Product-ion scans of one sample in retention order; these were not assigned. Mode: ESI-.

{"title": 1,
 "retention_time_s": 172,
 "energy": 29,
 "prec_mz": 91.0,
 "peak_mz": [90.8, 72.0],
 "RelativeIntensity": [1000, 2]}

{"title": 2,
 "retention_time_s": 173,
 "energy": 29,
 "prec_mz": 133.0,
 "peak_mz": [132.9, 114.9, 88.9],
 "RelativeIntensity": [1000, 38, 11]}

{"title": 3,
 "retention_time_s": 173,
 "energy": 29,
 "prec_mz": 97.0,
 "peak_mz": [96.8, 52.7],
 "RelativeIntensity": [1000, 39]}

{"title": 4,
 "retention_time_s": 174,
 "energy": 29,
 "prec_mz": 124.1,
 "peak_mz": [123.8, 107.7, 105.9, 104.9, 103.7, 97.0, 92.8, 91.8, 90.8, 79.6, 79.0, 61.8, 59.7],
 "RelativeIntensity": [559, 27, 43, 362, 154, 52, 80, 86, 56, 579, 193, 1000, 38]}

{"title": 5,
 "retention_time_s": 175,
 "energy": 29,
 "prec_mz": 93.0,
 "peak_mz": [92.8, 92.1],
 "RelativeIntensity": [1000, 76]}

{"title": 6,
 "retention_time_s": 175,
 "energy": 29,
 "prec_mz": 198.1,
 "peak_mz": [198.0, 181.9, 180.8, 71.7],
 "RelativeIntensity": [30, 16, 1000, 15]}

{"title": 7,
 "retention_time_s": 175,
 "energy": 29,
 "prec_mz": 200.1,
 "peak_mz": [200.0, 183.9, 182.8, 181.9, 71.8],
 "RelativeIntensity": [22, 64, 1000, 305, 23]}

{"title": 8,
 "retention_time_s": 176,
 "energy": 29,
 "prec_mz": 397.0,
 "peak_mz": [197.9, 181.1],
 "RelativeIntensity": [1000, 22]}

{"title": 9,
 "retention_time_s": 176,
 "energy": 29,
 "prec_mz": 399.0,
 "peak_mz": [200.0, 199.0, 197.9, 183.0, 180.9],
 "RelativeIntensity": [573, 388, 1000, 10, 12]}

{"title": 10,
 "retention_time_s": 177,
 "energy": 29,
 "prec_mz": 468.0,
 "peak_mz": [198.0, 180.9],
 "RelativeIntensity": [1000, 97]}

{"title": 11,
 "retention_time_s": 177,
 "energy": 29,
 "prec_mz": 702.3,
 "peak_mz": [685.3, 684.3, 671.3, 670.3, 658.3, 652.4, 641.4, 640.3, 627.4, 626.3, 609.5, 608.4, 582.3, 520.3, 519.2, 517.3, 488.4, 487.3],
 "RelativeIntensity": [86, 371, 259, 1000, 55, 39, 16, 47, 193, 751, 15, 51, 51, 72, 462, 35, 60, 292]}

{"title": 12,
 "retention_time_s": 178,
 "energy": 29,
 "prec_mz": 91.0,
 "peak_mz": [90.7, 77.0, 59.9],
 "RelativeIntensity": [1000, 2, 4]}

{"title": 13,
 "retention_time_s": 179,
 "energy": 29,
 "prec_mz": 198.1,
 "peak_mz": [197.9, 181.9, 180.8, 71.8],
 "RelativeIntensity": [12, 92, 1000, 17]}

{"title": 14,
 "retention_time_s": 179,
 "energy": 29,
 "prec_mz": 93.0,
 "peak_mz": [92.9, 92.3],
 "RelativeIntensity": [1000, 111]}

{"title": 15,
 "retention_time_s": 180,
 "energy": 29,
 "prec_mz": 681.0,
 "peak_mz": [519.0, 357.2],
 "RelativeIntensity": [1000, 85]}

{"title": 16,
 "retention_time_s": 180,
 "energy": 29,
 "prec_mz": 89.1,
 "peak_mz": [88.7, 87.7],
 "RelativeIntensity": [1000, 77]}

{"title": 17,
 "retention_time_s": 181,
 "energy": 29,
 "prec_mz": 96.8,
 "peak_mz": [96.7, 79.0, 66.9, 52.7],
 "RelativeIntensity": [1000, 1, 1, 34]}

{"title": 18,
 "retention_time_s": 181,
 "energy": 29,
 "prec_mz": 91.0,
 "peak_mz": [90.7, 72.9],
 "RelativeIntensity": [1000, 1]}

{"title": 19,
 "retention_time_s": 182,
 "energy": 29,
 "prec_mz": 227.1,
 "peak_mz": [208.9],
 "RelativeIntensity": [1000]}

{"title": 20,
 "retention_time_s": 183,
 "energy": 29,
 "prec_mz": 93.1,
 "peak_mz": [92.7],
 "RelativeIntensity": [1000]}

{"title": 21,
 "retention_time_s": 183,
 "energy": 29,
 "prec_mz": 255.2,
 "peak_mz": [255.0, 241.1, 240.0, 238.3, 237.2, 236.1, 226.1, 223.1, 213.2, 212.1, 210.9, 210.1, 195.0, 193.3, 171.0, 168.0, 164.0, 161.8],
 "RelativeIntensity": [698, 211, 1000, 61, 150, 57, 38, 27, 39, 158, 168, 40, 30, 29, 95, 211, 32, 33]}

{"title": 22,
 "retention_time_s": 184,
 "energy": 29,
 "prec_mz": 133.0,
 "peak_mz": [132.9, 114.9, 113.9, 100.9, 88.9, 86.9],
 "RelativeIntensity": [1000, 44, 6, 6, 15, 5]}

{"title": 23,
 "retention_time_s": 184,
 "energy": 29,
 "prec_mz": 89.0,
 "peak_mz": [88.8, 60.9],
 "RelativeIntensity": [1000, 1]}

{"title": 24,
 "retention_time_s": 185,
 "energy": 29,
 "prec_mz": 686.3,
 "peak_mz": [655.3, 654.3, 611.4, 610.4, 609.4],
 "RelativeIntensity": [225, 1000, 11, 47, 12]}

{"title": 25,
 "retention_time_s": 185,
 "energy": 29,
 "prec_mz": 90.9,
 "peak_mz": [90.7, 71.9],
 "RelativeIntensity": [1000, 2]}

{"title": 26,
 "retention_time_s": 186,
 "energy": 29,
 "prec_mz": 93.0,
 "peak_mz": [92.7, 91.8],
 "RelativeIntensity": [1000, 31]}

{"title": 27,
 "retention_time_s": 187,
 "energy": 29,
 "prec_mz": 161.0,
 "peak_mz": [160.9, 143.0, 142.0, 132.9, 130.9, 130.0, 116.8, 114.9, 112.8, 100.8, 98.8, 96.8, 88.7, 86.8, 84.7, 82.8, 72.7, 58.9],
 "RelativeIntensity": [270, 275, 57, 506, 845, 81, 1000, 81, 325, 286, 86, 188, 173, 81, 86, 97, 182, 54]}

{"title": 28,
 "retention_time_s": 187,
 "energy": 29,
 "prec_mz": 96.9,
 "peak_mz": [96.8, 66.9, 52.8],
 "RelativeIntensity": [1000, 1, 28]}

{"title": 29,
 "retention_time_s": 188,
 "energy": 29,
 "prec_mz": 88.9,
 "peak_mz": [88.7, 87.8],
 "RelativeIntensity": [1000, 124]}

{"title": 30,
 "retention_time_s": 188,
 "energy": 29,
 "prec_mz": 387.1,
 "peak_mz": [387.1, 370.1, 369.2, 329.1, 309.1, 225.0, 207.0, 206.0, 189.1, 178.9, 160.9, 158.9, 148.9, 143.0, 130.8, 124.8, 119.0, 112.8],
 "RelativeIntensity": [12, 12, 41, 17, 11, 391, 486, 20, 42, 516, 1000, 54, 12, 94, 30, 22, 36, 22]}

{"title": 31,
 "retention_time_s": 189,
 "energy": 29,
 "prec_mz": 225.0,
 "peak_mz": [208.0, 207.0, 182.1, 181.0, 178.9, 162.8, 98.8],
 "RelativeIntensity": [93, 1000, 16, 281, 430, 54, 27]}

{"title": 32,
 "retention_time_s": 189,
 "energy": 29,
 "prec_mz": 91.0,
 "peak_mz": [90.7, 70.9],
 "RelativeIntensity": [1000, 1]}

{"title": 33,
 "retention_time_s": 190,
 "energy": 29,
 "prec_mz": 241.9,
 "peak_mz": [224.8],
 "RelativeIntensity": [1000]}

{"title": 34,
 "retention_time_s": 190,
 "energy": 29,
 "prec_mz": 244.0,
 "peak_mz": [227.8, 226.7, 225.4],
 "RelativeIntensity": [76, 1000, 20]}

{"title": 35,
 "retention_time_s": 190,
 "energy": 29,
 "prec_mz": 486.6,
 "peak_mz": [378.1, 244.0, 242.9, 241.9, 224.8],
 "RelativeIntensity": [12, 178, 139, 1000, 23]}

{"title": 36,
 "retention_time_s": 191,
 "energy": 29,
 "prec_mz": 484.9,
 "peak_mz": [376.0, 366.0, 241.9, 224.9],
 "RelativeIntensity": [27, 16, 1000, 49]}

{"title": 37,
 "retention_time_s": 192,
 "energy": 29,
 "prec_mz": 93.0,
 "peak_mz": [92.8, 71.9],
 "RelativeIntensity": [1000, 1]}

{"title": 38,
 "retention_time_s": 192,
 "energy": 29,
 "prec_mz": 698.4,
 "peak_mz": [667.5, 666.3],
 "RelativeIntensity": [381, 1000]}

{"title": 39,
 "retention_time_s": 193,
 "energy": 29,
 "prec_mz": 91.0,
 "peak_mz": [90.8, 77.0],
 "RelativeIntensity": [1000, 1]}

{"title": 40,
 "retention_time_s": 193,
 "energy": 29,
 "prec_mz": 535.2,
 "peak_mz": [517.2, 504.2, 503.2, 435.4],
 "RelativeIntensity": [102, 90, 1000, 25]}

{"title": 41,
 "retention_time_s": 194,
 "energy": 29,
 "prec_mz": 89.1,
 "peak_mz": [88.8, 75.9],
 "RelativeIntensity": [1000, 1]}

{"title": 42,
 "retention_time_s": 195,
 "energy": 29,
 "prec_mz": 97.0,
 "peak_mz": [96.6, 52.8, 52.1],
 "RelativeIntensity": [1000, 29, 4]}

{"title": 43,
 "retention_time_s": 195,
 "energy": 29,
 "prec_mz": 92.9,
 "peak_mz": [92.8, 72.9, 60.9, 60.0],
 "RelativeIntensity": [1000, 2, 3, 1]}

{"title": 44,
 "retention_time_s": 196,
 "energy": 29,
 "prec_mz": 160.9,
 "peak_mz": [161.0, 142.9, 132.7, 131.0, 130.1, 116.9, 114.9, 112.8, 100.8, 98.8, 96.9, 88.8, 84.8, 82.9, 74.8, 72.8, 70.8, 58.8],
 "RelativeIntensity": [296, 365, 595, 989, 103, 1000, 126, 543, 342, 108, 238, 315, 129, 116, 63, 291, 103, 178]}

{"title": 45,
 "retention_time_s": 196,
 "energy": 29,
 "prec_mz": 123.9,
 "peak_mz": [123.8, 105.9, 104.8, 103.8, 96.9, 93.0, 91.5, 79.5, 75.9, 61.8, 59.8, 58.5],
 "RelativeIntensity": [671, 53, 310, 216, 16, 50, 152, 971, 17, 1000, 39, 19]}

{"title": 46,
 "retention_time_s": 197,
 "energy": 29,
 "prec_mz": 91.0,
 "peak_mz": [90.6, 89.0],
 "RelativeIntensity": [1000, 5]}

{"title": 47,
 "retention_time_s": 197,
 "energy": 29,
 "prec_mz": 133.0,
 "peak_mz": [132.8, 118.9, 114.9, 114.1, 106.9, 104.9, 102.9, 102.0, 100.9, 100.1, 88.8],
 "RelativeIntensity": [1000, 1, 41, 5, 1, 2, 3, 2, 8, 1, 14]}

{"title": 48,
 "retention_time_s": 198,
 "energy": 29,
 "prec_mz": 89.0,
 "peak_mz": [88.8, 75.9],
 "RelativeIntensity": [1000, 1]}

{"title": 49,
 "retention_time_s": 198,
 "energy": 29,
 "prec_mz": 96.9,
 "peak_mz": [96.8, 52.7],
 "RelativeIntensity": [1000, 24]}

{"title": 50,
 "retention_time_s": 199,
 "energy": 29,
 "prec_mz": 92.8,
 "peak_mz": [92.7, 71.9, 60.0],
 "RelativeIntensity": [1000, 1, 3]}

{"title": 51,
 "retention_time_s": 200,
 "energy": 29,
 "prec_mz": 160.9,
 "peak_mz": [160.9, 142.9, 132.8, 130.9, 116.8, 115.9, 114.8, 112.9, 102.6, 100.9, 99.0, 96.9, 88.9, 84.7, 82.7, 72.8, 70.8, 58.7],
 "RelativeIntensity": [311, 385, 616, 971, 1000, 91, 73, 335, 95, 347, 90, 396, 314, 150, 122, 380, 112, 193]}

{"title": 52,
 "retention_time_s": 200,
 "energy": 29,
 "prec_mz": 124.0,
 "peak_mz": [124.0, 121.0, 108.7, 105.8, 104.8, 103.9, 96.9, 94.8, 92.7, 91.9, 79.7, 79.0, 78.2, 61.7],
 "RelativeIntensity": [669, 34, 42, 69, 293, 149, 36, 25, 63, 81, 741, 189, 38, 1000]}

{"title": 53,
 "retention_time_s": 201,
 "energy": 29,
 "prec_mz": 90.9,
 "peak_mz": [90.8, 77.0],
 "RelativeIntensity": [1000, 1]}

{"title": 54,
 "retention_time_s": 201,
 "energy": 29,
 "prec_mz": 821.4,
 "peak_mz": [803.4, 789.5, 699.3, 698.2, 666.4],
 "RelativeIntensity": [13, 37, 62, 1000, 37]}

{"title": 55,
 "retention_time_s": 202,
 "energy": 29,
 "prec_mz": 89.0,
 "peak_mz": [88.8, 70.8],
 "RelativeIntensity": [1000, 11]}

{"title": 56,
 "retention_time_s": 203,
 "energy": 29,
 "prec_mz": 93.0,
 "peak_mz": [92.8, 61.9, 60.9],
 "RelativeIntensity": [1000, 1, 2]}

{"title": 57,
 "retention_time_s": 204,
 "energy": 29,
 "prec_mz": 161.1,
 "peak_mz": [161.1, 142.9, 132.9, 132.2, 130.8, 116.7, 115.9, 114.8, 112.8, 100.9, 98.8, 96.9, 88.8, 84.7, 82.7, 72.7, 70.8, 58.7],
 "RelativeIntensity": [263, 241, 485, 81, 1000, 877, 80, 87, 503, 403, 81, 193, 202, 128, 114, 359, 81, 127]}

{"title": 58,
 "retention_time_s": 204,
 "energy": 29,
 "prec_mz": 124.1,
 "peak_mz": [123.9, 105.9, 104.9, 103.9, 96.7, 94.9, 94.0, 92.9, 91.9, 90.9, 80.9, 79.9, 79.2, 76.8, 68.9, 61.7, 61.1, 59.8],
 "RelativeIntensity": [667, 50, 320, 118, 48, 40, 13, 38, 100, 26, 15, 479, 226, 20, 18, 1000, 86, 62]}

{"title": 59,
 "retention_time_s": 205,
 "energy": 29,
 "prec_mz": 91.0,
 "peak_mz": [90.8, 76.9],
 "RelativeIntensity": [1000, 1]}

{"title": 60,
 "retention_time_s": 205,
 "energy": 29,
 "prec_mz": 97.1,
 "peak_mz": [96.7, 52.7],
 "RelativeIntensity": [1000, 43]}

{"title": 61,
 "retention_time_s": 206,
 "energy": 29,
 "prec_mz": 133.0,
 "peak_mz": [132.9, 114.7, 114.1, 100.9, 88.8],
 "RelativeIntensity": [1000, 42, 8, 7, 29]}

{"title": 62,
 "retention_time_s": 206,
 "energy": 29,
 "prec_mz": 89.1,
 "peak_mz": [88.7, 60.9],
 "RelativeIntensity": [1000, 1]}

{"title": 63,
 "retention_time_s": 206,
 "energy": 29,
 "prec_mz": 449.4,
 "peak_mz": [258.9, 258.0, 256.9, 242.1, 241.0, 238.9, 210.9, 166.8, 138.9],
 "RelativeIntensity": [27, 38, 667, 57, 1000, 199, 28, 11, 10]}

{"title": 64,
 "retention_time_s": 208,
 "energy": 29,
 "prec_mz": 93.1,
 "peak_mz": [92.8, 60.9],
 "RelativeIntensity": [1000, 2]}

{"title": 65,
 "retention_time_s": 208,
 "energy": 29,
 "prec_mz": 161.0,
 "peak_mz": [160.9, 142.9, 132.9, 130.7, 124.8, 116.7, 114.8, 112.8, 100.8, 98.9, 96.9, 88.9, 86.8, 84.8, 82.8, 72.8, 70.6, 58.8],
 "RelativeIntensity": [349, 209, 563, 1000, 85, 917, 90, 521, 315, 61, 231, 326, 42, 84, 163, 230, 94, 138]}

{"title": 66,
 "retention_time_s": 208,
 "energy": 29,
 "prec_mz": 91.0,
 "peak_mz": [90.8, 88.9],
 "RelativeIntensity": [1000, 6]}

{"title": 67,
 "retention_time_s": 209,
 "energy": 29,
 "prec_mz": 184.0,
 "peak_mz": [165.9, 164.6, 154.9, 146.9, 145.9, 145.0, 140.8, 139.9, 139.0, 132.0, 123.9, 123.0, 120.9, 119.9, 115.9, 91.8, 89.8, 88.8],
 "RelativeIntensity": [784, 1000, 104, 201, 290, 136, 117, 263, 194, 238, 147, 129, 302, 138, 106, 120, 107, 536]}

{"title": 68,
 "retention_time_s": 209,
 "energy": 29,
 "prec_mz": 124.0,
 "peak_mz": [123.9, 105.8, 104.9, 103.9, 96.8, 92.8, 91.8, 90.7, 80.7, 79.8, 79.0, 77.7, 68.6, 61.7, 60.8, 59.9, 59.1, 51.9],
 "RelativeIntensity": [678, 55, 346, 138, 26, 98, 143, 41, 23, 595, 169, 15, 28, 1000, 68, 72, 16, 10]}

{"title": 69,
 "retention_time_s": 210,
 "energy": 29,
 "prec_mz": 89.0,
 "peak_mz": [88.8, 74.9, 57.0],
 "RelativeIntensity": [1000, 5, 1]}

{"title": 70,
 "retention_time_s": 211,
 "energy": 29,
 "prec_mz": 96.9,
 "peak_mz": [96.7, 52.7],
 "RelativeIntensity": [1000, 21]}

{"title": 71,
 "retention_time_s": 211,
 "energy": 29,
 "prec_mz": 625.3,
 "peak_mz": [607.2, 415.2, 397.3],
 "RelativeIntensity": [1000, 57, 232]}

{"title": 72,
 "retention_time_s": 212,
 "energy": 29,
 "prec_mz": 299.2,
 "peak_mz": [282.2, 281.1, 263.1, 219.0, 211.1, 202.1, 201.1, 199.0, 193.0, 184.1, 182.9, 181.0, 165.1, 155.0, 149.0, 143.0, 139.0, 96.8],
 "RelativeIntensity": [99, 429, 622, 308, 133, 88, 1000, 71, 162, 68, 761, 265, 175, 142, 225, 335, 82, 124]}

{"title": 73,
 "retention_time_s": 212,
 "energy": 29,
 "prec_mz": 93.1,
 "peak_mz": [92.8],
 "RelativeIntensity": [1000]}

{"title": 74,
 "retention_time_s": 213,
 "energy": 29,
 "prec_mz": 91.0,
 "peak_mz": [90.8, 71.1, 59.0],
 "RelativeIntensity": [1000, 4, 2]}

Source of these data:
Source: Nicotiana tabacum
Preparation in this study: Lyophilized leaf (6 mg) extracted in methanol with recovery standards on a MicroLab STAR system; split for LC and GC. LC-MS on Thermo LTQ in positive and negative ion modes.
Method: LC-MS negative ion mode, Thermo LTQ
Strain: White Burley
Material: leaf
Study: M-CMV infected Nicotiana tabacum
Repository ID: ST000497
